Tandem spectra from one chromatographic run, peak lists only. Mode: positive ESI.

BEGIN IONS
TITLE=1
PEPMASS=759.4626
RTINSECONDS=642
133.0849 1
184.0708 1
219.1702 1
238.1439 1
276.1340 1
282.0020 1
344.2083 1
402.1055 1
437.8211 1
459.4490 1
508.0255 1
519.9370 1
651.6788 1
703.4009 1
709.7704 1
749.4344 1
757.2418 1
759.4622 100
END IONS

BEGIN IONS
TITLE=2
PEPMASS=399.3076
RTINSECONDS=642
115.9627 16
116.9689 15
117.9597 31
118.9695 15
119.9541 14
125.9914 10
133.9655 16
138.0511 10
188.9772 10
229.9199 11
231.9864 13
245.9418 10
252.9387 11
287.9501 14
318.9889 10
337.9859 13
373.9517 10
399.3046 100
END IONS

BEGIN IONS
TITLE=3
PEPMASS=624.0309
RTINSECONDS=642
477.9890 5
540.0056 12
558.0120 4
622.0283 100
END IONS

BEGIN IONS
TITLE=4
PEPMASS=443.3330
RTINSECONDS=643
91.0638 6
129.1067 6
139.0279 7
161.9819 5
162.9103 5
184.8686 5
217.8992 6
260.8122 6
265.8695 6
306.8645 5
321.2055 13
339.2228 5
354.9733 7
376.2743 6
398.7045 6
405.1562 6
420.2893 5
443.3321 100
END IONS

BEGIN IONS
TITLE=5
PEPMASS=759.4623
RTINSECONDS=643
437.2175 1
569.0250 1
759.4630 100
END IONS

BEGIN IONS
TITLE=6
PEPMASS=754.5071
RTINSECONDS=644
107.0438 37
131.0663 24
133.0622 20
133.0857 89
149.0951 50
175.1004 27
177.1111 37
209.0988 21
211.1114 42
219.1716 26
231.1233 24
237.1239 35
255.1374 34
323.2298 25
367.2649 28
622.0450 23
625.3638 21
754.5073 100
END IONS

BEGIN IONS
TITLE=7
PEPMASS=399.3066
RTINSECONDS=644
115.9648 41
117.9588 16
118.9640 10
126.9656 11
168.0004 8
208.8957 9
229.9227 10
269.9286 11
277.1071 8
288.9660 9
307.9706 8
309.9528 9
313.9449 12
332.9466 9
337.9874 8
353.9803 10
373.9701 12
399.3060 100
END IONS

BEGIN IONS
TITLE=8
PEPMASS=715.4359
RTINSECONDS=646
141.0960 1
212.1125 1
214.1259 1
261.1305 1
271.1569 1
335.8521 1
447.0811 1
459.0396 1
502.0815 1
505.9239 1
622.0259 1
631.5701 1
640.2575 1
651.0745 1
688.1145 1
711.4807 1
713.2946 1
715.4367 100
END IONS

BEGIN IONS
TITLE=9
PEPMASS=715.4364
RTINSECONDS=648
133.0853 1
167.0900 1
184.1080 1
200.0934 1
271.1528 1
367.2009 1
370.2376 1
385.1642 1
536.8172 1
713.4615 1
715.4370 100
END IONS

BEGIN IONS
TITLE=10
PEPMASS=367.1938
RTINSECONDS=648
97.9670 9
105.0007 11
133.0301 7
151.0015 8
191.0392 9
192.0458 7
203.0755 6
205.0533 9
207.0695 8
233.0721 8
236.8495 7
237.0840 7
259.1009 9
269.1672 6
288.0938 7
321.1287 7
351.2092 7
367.1924 100
END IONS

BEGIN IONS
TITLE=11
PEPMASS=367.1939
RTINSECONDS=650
97.9656 21
104.9980 15
124.9992 13
133.0325 14
153.0210 11
188.9581 9
191.0398 17
192.0468 11
197.0441 10
205.0293 10
206.0577 12
209.0516 10
212.9304 9
215.0617 15
237.0811 13
277.1046 13
295.1128 12
367.1949 100
END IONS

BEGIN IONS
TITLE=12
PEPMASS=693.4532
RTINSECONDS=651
133.0640 18
133.0852 22
157.0652 13
209.0934 19
237.1217 15
277.2213 12
312.8656 12
343.1902 12
350.2643 12
351.2073 15
352.2225 14
354.1549 12
367.1918 100
368.1980 22
369.2303 20
432.2421 12
681.4948 11
691.4889 16
END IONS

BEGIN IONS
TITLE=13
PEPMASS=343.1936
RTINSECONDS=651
104.9988 6
111.9832 7
112.9886 4
119.0810 6
145.0988 4
161.1309 5
163.0414 6
171.0312 5
184.0402 7
189.0457 5
194.0561 4
205.0847 4
211.0708 4
221.1499 5
231.0628 4
305.1690 4
328.2256 5
343.1931 100
END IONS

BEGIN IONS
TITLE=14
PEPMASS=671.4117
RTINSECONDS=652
165.1687 1
305.2445 1
327.2162 2
328.2130 1
343.1901 1
344.1941 1
349.2014 1
351.2169 2
352.2263 1
361.1999 1
363.2447 1
367.1941 23
368.1978 8
369.2049 2
385.2127 1
653.4518 1
669.4089 1
671.4109 100
END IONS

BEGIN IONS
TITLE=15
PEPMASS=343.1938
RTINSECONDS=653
105.0009 9
110.9753 9
111.9796 8
119.0180 9
135.1121 8
141.0203 9
161.0612 8
163.0449 9
165.0228 12
171.0320 8
179.0449 8
193.0540 12
201.0800 8
211.0654 10
319.1949 48
337.2040 42
338.1958 11
343.1920 100
END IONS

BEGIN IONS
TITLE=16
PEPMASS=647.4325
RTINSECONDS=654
327.2191 5
343.1933 100
344.1971 22
345.1997 4
361.2032 26
362.2062 7
367.1927 8
368.1936 6
629.4538 4
END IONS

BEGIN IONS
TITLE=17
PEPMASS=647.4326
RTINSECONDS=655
179.1069 3
327.2128 10
328.2153 3
343.1931 100
344.1983 27
345.1978 4
349.2269 3
361.2046 22
362.2047 5
367.1930 18
368.1971 7
629.4515 4
END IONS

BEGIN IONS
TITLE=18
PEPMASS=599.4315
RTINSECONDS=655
319.1946 85
320.1974 27
321.2170 5
337.2040 100
338.2082 19
338.8383 3
339.2061 3
343.1910 5
355.2106 10
END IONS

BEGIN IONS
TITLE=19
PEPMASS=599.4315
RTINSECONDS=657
115.0820 4
133.0600 4
243.1235 4
319.1929 100
320.1971 21
336.9799 6
337.2035 96
338.2065 12
339.2104 8
341.2964 5
343.2025 4
344.2023 5
355.2206 8
356.2208 4
365.2151 4
378.2378 4
389.2541 5
447.2997 4
END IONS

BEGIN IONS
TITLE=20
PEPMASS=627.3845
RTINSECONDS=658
319.8959 1
327.2133 2
329.2142 2
343.1917 12
344.1984 15
345.1958 5
347.1912 2
349.2145 6
350.2087 2
361.2040 3
362.2051 2
476.9970 2
542.0128 2
605.4505 2
606.4438 2
624.0316 5
625.0319 3
627.3844 100
END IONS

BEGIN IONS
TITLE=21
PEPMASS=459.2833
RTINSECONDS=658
130.0855 5
137.1009 6
170.9947 7
173.0542 5
191.0076 16
237.2879 6
261.1304 9
287.1453 6
311.0272 7
337.2069 14
349.2184 5
365.2969 7
393.3300 7
421.8288 6
455.0782 6
457.3493 100
457.7676 6
459.2803 29
END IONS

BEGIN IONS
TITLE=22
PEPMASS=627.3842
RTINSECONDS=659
107.0803 3
303.2124 2
321.2149 2
327.2157 5
343.1966 14
344.1980 20
345.1957 7
345.2311 3
347.1900 4
349.2067 14
350.2135 3
361.2039 3
362.2153 3
365.1985 2
605.4425 4
624.0365 10
625.0293 4
627.3853 100
END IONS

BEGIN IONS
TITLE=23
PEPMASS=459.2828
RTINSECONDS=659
134.9848 7
171.0260 7
171.1145 6
191.0114 6
199.0673 7
286.9465 7
298.7126 7
315.2019 6
316.9626 7
319.1855 8
337.2045 12
337.2688 6
354.9808 6
365.3083 8
367.3122 8
457.2581 8
457.3438 100
459.2840 37
END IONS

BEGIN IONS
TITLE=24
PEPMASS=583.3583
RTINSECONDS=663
123.0423 3
133.0934 7
162.9079 4
182.9712 3
233.1550 3
284.8803 3
285.2029 4
301.2082 3
313.1510 3
322.2319 3
337.2019 5
343.1907 3
364.1703 3
431.2168 4
462.1835 3
500.0190 4
569.3102 3
583.3593 100
END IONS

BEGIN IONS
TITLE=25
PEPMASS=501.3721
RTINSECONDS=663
114.0914 5
121.0262 5
121.0984 7
165.0128 5
179.0485 5
186.9799 5
199.0056 7
231.0027 9
232.9988 7
279.1652 6
297.1977 5
319.2033 5
337.2044 5
343.1938 10
369.2168 7
440.0688 5
499.3274 5
501.3741 100
END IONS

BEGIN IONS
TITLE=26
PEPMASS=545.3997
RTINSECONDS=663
98.1132 6
150.9475 7
152.0575 6
169.8490 6
191.0046 8
218.0933 6
238.9678 6
264.9718 6
265.0690 6
273.9886 7
320.1881 7
343.1968 6
369.2003 6
405.2326 6
421.1958 6
478.1978 6
523.0778 6
545.4024 100
END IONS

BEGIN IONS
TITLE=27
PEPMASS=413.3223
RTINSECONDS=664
107.0912 7
119.0853 14
186.9728 8
191.0383 9
214.0560 8
224.9383 7
237.0609 8
273.9126 8
280.0768 8
312.8233 8
327.2216 12
332.2109 8
336.1511 8
369.2095 55
370.2064 9
376.3167 17
376.3707 7
413.3227 100
END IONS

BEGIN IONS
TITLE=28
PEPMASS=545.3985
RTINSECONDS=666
93.0670 6
135.1180 5
142.9173 6
150.1028 6
232.0682 5
237.0149 6
239.0661 6
242.9994 5
268.1657 6
337.1955 6
342.0147 6
359.6870 7
403.2155 5
449.9681 8
470.8706 6
480.2451 5
481.2487 6
545.3953 100
END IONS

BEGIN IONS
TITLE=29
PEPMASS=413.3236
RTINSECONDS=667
112.9999 14
149.1389 9
176.0571 9
183.0008 10
196.9948 9
205.0619 9
213.0788 9
326.2384 10
341.2461 9
345.1950 12
369.2113 19
369.3078 11
370.2094 23
372.7657 9
376.3084 9
377.3407 10
390.1867 10
413.3223 100
END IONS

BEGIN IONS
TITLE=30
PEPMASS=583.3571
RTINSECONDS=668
46.0133 9
112.0471 10
150.9649 9
184.9309 9
205.0135 9
214.9947 12
264.9652 9
299.1403 15
300.1349 10
343.1919 12
349.9815 11
370.0923 9
371.2319 9
397.3864 9
443.2154 10
481.0974 10
558.0223 9
583.3591 100
END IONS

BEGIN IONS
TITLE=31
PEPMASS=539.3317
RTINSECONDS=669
111.0465 10
113.9490 10
122.9562 11
133.0819 10
150.9440 14
169.0045 12
170.9531 13
177.1060 10
302.8649 11
339.0401 11
372.3931 13
384.0468 11
386.0072 12
394.8078 13
462.8511 10
474.1935 11
481.2576 16
539.3375 100
END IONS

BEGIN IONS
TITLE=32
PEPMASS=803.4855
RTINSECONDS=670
186.9309 9
214.8401 8
216.1460 8
224.9862 8
242.8383 9
267.9703 8
311.0730 8
423.0317 8
450.7962 8
475.2409 14
481.2228 14
497.2385 11
497.8672 10
532.9189 8
558.2380 9
754.7890 9
784.8155 8
803.4830 100
END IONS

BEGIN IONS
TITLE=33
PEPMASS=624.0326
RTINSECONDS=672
393.9702 3
475.9929 4
477.9893 5
540.0052 15
558.0162 5
622.0280 100
END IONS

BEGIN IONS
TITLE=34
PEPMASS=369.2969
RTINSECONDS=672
100.9695 10
123.0090 10
123.1150 13
144.9780 12
178.9712 11
199.0615 13
205.9891 11
229.9175 20
246.9242 12
311.9404 11
313.1296 12
313.2081 11
325.3329 13
329.1708 11
329.2432 20
329.9440 11
331.2216 13
369.2954 100
END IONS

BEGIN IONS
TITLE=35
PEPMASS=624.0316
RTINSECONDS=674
477.9879 6
540.0037 11
558.0159 4
622.0288 100
END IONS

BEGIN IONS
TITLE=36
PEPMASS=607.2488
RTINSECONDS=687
309.1184 23
321.1288 15
321.2120 40
322.2111 50
323.2178 17
325.2090 49
326.2007 14
327.2257 76
328.2267 12
339.2202 100
340.2241 46
341.1872 12
341.2311 38
343.2148 22
357.2313 31
358.2367 28
361.2137 12
481.3188 12
END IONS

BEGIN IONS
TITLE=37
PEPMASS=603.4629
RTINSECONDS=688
168.0459 3
319.1913 8
321.2095 81
322.2111 18
323.2086 5
337.2045 15
338.2007 4
339.2202 100
340.2233 27
341.2192 3
357.2291 27
357.2820 3
358.2358 5
END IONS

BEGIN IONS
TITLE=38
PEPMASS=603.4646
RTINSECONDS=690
319.1944 7
320.1998 5
321.2090 71
322.2140 22
337.2035 11
339.2191 100
340.2231 23
341.2201 4
357.2314 23
358.2304 4
END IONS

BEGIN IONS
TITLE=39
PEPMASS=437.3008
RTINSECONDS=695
81.0142 13
94.9896 21
112.9997 100
141.0178 12
154.0023 13
155.0141 12
169.0255 96
170.0252 11
265.0881 11
266.2786 12
279.1415 12
303.1591 12
321.2078 19
339.2141 35
340.1400 11
343.2269 11
359.2454 12
367.1992 12
END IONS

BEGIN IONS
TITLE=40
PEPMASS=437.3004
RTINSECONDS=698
97.9723 10
112.9998 79
136.0496 9
150.0368 8
169.0259 100
170.0357 11
175.1445 8
196.0851 10
214.1142 8
234.0788 9
267.0958 9
269.0627 14
321.2111 27
339.2072 10
339.2367 16
357.2265 14
361.2741 9
372.1662 9
END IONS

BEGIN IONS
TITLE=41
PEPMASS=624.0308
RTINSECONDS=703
393.9677 3
455.9861 3
475.9902 4
477.9902 5
540.0054 12
558.0141 4
622.0294 100
END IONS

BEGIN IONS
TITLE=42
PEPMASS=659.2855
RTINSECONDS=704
175.1313 12
265.0590 12
337.9011 11
347.1313 13
360.1778 15
371.8591 11
379.9932 13
416.9135 13
447.3046 12
482.1615 12
487.9649 11
530.9952 13
557.1741 11
601.1210 12
616.1524 14
631.3445 12
647.3418 11
659.2891 100
END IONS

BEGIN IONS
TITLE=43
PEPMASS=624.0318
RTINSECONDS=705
393.9681 3
475.9937 3
477.9887 5
540.0062 14
558.0159 4
622.0286 100
END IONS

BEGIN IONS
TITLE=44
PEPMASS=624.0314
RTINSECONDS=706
393.9703 4
455.9858 3
477.9893 6
540.0043 12
558.0142 4
622.0289 100
END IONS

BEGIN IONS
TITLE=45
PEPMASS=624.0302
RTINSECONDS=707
393.9708 4
413.9746 3
475.9931 3
477.9891 6
540.0048 14
558.0157 6
622.0287 100
624.0302 3
END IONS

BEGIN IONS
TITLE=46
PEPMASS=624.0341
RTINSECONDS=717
393.9724 5
455.9861 4
475.9920 3
477.9895 6
540.0058 13
558.0190 5
622.0284 100
624.0323 3
END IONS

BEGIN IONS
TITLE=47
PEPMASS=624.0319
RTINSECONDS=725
475.9946 3
477.9874 5
540.0045 12
558.0158 4
622.0287 100
624.0337 3
END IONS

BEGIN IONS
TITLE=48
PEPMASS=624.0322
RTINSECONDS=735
477.9900 7
540.0046 12
558.0174 6
622.0289 100
END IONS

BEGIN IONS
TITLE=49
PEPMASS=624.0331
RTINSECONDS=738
475.9911 4
477.9880 5
540.0057 13
558.0170 5
622.0286 100
624.0326 3
END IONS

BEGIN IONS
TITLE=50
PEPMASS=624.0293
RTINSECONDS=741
393.9712 4
475.9920 4
477.9867 7
540.0064 20
558.0165 5
622.0290 100
624.0320 3
END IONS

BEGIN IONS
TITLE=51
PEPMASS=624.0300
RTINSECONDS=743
393.9698 3
475.9934 3
477.9890 5
540.0059 12
558.0177 4
622.0294 100
END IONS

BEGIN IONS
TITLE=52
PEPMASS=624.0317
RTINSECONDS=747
393.9680 3
477.9898 6
540.0048 13
558.0154 5
622.0293 100
END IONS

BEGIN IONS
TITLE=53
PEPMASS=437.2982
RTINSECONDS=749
113.0001 61
127.1065 11
138.0044 10
139.9964 10
145.0142 11
157.9821 9
169.0250 100
170.0270 9
189.0036 9
216.0204 10
245.1233 9
260.8381 11
279.0389 9
283.0259 9
327.0983 9
393.2397 9
402.8086 8
404.1518 8
END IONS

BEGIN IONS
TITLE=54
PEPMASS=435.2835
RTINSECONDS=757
78.9160 10
113.0004 63
135.0141 11
136.0707 10
169.0260 100
170.0359 9
184.0713 11
240.0768 10
259.2398 9
270.2133 10
278.9990 9
281.8017 10
293.8005 9
300.7387 9
301.0287 10
325.9905 14
331.2471 9
391.1428 9
END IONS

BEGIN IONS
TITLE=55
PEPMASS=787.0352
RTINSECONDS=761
139.0798 8
140.1474 10
144.0142 9
175.1343 8
184.0731 100
186.9774 9
317.9701 8
347.9705 9
348.1302 10
405.0807 10
567.8680 8
603.5370 27
604.5294 9
605.5477 31
621.4387 8
693.4403 10
725.4723 9
787.0334 41
END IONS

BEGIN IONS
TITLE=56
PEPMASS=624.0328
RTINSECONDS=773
393.9718 3
475.9929 3
477.9874 5
540.0082 15
558.0172 4
622.0290 100
END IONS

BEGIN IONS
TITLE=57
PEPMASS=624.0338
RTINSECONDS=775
393.9689 5
455.9837 4
475.9924 3
477.9887 6
540.0046 14
558.0175 6
622.0281 100
624.0307 3
END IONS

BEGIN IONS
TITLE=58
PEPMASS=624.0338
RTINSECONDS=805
475.9942 3
477.9893 7
540.0038 14
541.0096 3
558.0149 5
622.0280 100
END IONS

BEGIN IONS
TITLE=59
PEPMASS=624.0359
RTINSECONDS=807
475.9955 3
477.9894 4
540.0051 13
558.0164 6
622.0279 100
624.0319 3
END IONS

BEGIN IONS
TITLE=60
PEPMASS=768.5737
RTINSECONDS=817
143.0865 7
152.8440 7
184.0726 100
184.1902 8
185.0726 11
191.9080 6
195.0043 8
245.2325 6
280.8938 6
346.7909 6
362.2816 7
446.2993 6
603.5377 9
627.5301 12
630.5599 9
646.0524 6
723.4712 8
725.4936 6
END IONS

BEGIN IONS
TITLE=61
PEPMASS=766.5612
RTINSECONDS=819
151.0065 7
155.0168 8
183.1651 8
184.0724 100
185.0836 7
201.9022 6
264.2531 6
284.8137 7
285.2701 7
296.8650 8
340.3681 7
461.2769 6
469.3176 7
557.6931 6
603.1631 6
604.5667 7
625.5048 6
627.5386 7
END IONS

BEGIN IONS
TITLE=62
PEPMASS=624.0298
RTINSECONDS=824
455.9867 3
475.9932 4
477.9902 7
540.0052 14
558.0150 5
622.0289 100
END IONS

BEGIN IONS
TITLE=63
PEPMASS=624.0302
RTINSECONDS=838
393.9691 4
475.9915 4
477.9907 5
540.0046 13
558.0147 4
622.0292 100
END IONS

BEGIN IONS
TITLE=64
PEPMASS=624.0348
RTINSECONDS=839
393.9688 4
477.9866 5
540.0054 13
558.0181 4
622.0283 100
END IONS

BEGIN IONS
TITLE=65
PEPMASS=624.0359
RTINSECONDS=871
393.9715 3
475.9941 3
477.9918 6
540.0067 15
541.0076 4
558.0170 4
622.0289 100
624.0325 3
END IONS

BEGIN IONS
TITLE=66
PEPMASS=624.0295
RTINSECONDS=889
393.9718 4
413.9805 3
415.9695 3
455.9867 5
475.9927 5
477.9914 9
540.0044 15
558.0140 5
622.0287 100
624.0284 3
END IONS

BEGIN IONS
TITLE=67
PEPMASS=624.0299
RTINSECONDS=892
393.9698 4
455.9910 3
475.9919 3
477.9901 6
540.0062 14
558.0205 9
622.0291 100
624.0261 3
END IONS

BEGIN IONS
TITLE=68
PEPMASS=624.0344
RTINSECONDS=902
393.9695 3
477.9897 4
540.0056 12
558.0140 8
622.0276 100
END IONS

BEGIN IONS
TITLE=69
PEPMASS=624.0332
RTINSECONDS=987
393.9705 4
477.9892 5
540.0053 11
558.0137 4
622.0286 100
624.0332 3
END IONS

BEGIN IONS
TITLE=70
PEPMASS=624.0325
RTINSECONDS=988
475.9914 4
477.9887 4
540.0054 12
558.0139 3
622.0287 100
END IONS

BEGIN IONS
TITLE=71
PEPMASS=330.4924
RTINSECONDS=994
116.8717 17
128.8737 36
172.8585 67
174.8973 17
190.8720 100
197.8952 19
200.8650 47
201.8649 41
204.8706 37
208.8797 34
219.8744 18
226.8914 54
237.9033 19
246.8644 45
248.8579 17
264.8714 28
267.8961 18
282.8818 24
END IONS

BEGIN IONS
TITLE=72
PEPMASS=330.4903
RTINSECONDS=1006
144.8605 14
156.8667 12
161.8663 15
172.8614 100
186.8767 16
190.8717 77
191.8707 17
200.8686 42
202.8710 17
208.8811 60
218.8662 29
226.8913 46
228.8667 15
236.8772 13
246.8620 26
264.8709 25
270.8839 12
282.8784 17
END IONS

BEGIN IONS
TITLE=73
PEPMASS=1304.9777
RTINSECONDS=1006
189.8810 7
226.1158 6
405.7850 6
582.0684 7
622.0251 10
681.9539 6
683.9465 32
685.9567 21
701.9591 100
702.9595 22
703.9562 57
704.9600 12
711.9567 23
713.9399 15
805.6018 9
1127.9592 8
1252.2700 7
1304.9709 15
END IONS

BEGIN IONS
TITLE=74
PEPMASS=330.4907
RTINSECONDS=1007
160.8666 18
172.8594 100
180.8806 16
186.8778 13
188.8526 16
190.8713 82
200.8677 35
202.8702 67
204.8700 14
207.8871 16
208.8815 90
218.8666 26
219.8753 19
220.8831 16
226.8898 28
228.8750 19
246.8612 52
264.8733 35
END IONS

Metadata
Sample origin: Homo sapiens
MS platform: maXis
Study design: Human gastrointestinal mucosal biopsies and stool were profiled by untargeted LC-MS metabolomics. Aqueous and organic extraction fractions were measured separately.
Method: aqueous extract, maXis
Material: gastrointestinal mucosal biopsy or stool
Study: Human dataset
Repository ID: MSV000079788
